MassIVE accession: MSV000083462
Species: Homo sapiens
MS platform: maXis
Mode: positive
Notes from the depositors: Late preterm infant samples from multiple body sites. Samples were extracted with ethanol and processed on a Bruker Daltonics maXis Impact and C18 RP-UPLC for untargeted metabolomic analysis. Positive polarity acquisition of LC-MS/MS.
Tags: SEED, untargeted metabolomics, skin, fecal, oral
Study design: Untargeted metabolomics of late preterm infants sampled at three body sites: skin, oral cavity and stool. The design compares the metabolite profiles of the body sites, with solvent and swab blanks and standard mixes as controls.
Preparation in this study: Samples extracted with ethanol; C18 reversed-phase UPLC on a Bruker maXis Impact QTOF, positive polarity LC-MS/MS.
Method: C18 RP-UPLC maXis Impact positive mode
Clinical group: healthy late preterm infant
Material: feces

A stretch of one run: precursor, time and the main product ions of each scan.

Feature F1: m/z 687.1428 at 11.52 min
1. 687.1403 100
2. 679.4643 8
3. 438.2913 7
4. 467.3127 7
5. 525.3539 7
6. 447.2938 6
7. 389.2532 6
8. 409.2663 6
9. 621.4215 5
10. 505.3336 5
11. 563.3790 5
12. 117.0908 5
13. 525.8575 4
14. 380.2460 4

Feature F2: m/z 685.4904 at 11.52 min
1. 438.2893 100
2. 505.3367 95
3. 563.3799 94
4. 117.0917 87
5. 447.2946 82
6. 389.2528 79
7. 409.2665 66
8. 621.4240 64
9. 496.3369 63
10. 186.1251 62
11. 175.1339 61
12. 467.3093 60
13. 380.2499 58
14. 467.8101 51

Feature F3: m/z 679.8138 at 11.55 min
1. 365.1366 100
2. 337.1077 51
3. 366.1389 20
4. 447.2935 18
5. 409.2646 13
6. 467.3139 13
7. 505.3354 13
8. 117.0923 12
9. 338.1106 11
10. 389.2499 11
11. 438.2921 11
12. 621.4164 10
13. 380.2480 9
14. 563.3762 8

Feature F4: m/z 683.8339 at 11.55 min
1. 505.3388 100
2. 447.2932 96
3. 467.3105 89
4. 679.4655 89
5. 438.2917 83
6. 409.2680 82
7. 563.3775 76
8. 621.4195 75
9. 380.2449 73
10. 389.2548 73
11. 438.7928 64
12. 117.0920 55
13. 496.3352 54
14. 365.1357 54

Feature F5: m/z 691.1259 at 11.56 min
1. 687.4736 100
2. 687.8098 97
3. 688.1447 38
4. 687.1401 16
5. 688.4811 9
6. 203.0957 4
7. 679.4643 4
8. 249.0659 4
9. 309.1015 4
10. 563.3730 4
11. 688.0729 4
12. 232.1182 4
13. 688.8168 3
14. 175.0695 3

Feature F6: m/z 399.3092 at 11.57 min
1. 399.3093 100
2. 115.9657 11
3. 116.9719 6
4. 135.9703 4
5. 147.1213 4
6. 117.9607 4

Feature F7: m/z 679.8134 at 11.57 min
1. 365.1367 100
2. 337.1050 47
3. 366.1403 24
4. 409.2694 16
5. 505.3351 16
6. 438.2934 15
7. 389.2526 15
8. 447.2954 15
9. 175.1328 13
10. 467.8120 13
11. 380.2479 10
12. 467.3087 10
13. 525.3524 10
14. 186.1260 10

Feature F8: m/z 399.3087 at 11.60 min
1. 399.3089 100
2. 115.9638 12
3. 116.9746 4
4. 118.9688 4

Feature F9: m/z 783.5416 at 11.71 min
1. 783.5410 100
2. 438.2896 24
3. 409.2632 14
4. 737.4954 14
5. 525.3568 12
6. 380.2567 12
7. 467.3177 11
8. 505.3393 11
9. 447.2938 11
10. 554.3738 11
11. 157.1053 10
12. 563.3791 10
13. 117.0922 9
14. 679.4655 9

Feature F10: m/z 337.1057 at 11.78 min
1. 337.1066 100
2. 335.1850 10

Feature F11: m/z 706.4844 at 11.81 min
1. 706.4882 100
2. 365.1364 40
3. 366.1396 8
4. 409.2700 7
5. 467.3111 6
6. 447.2928 6
7. 496.3317 5
8. 563.3792 5
9. 679.4604 4
10. 621.4227 4
11. 525.3529 4
12. 505.3404 4
13. 389.2493 3
14. 438.7917 3

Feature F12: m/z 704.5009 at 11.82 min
1. 365.1371 100
2. 447.2973 25
3. 505.3365 23
4. 496.3383 20
5. 438.2922 19
6. 679.4585 18
7. 563.3729 18
8. 467.3106 18
9. 409.2693 15
10. 380.2457 14
11. 313.1987 14
12. 366.1422 13
13. 157.1066 13
14. 351.2262 13
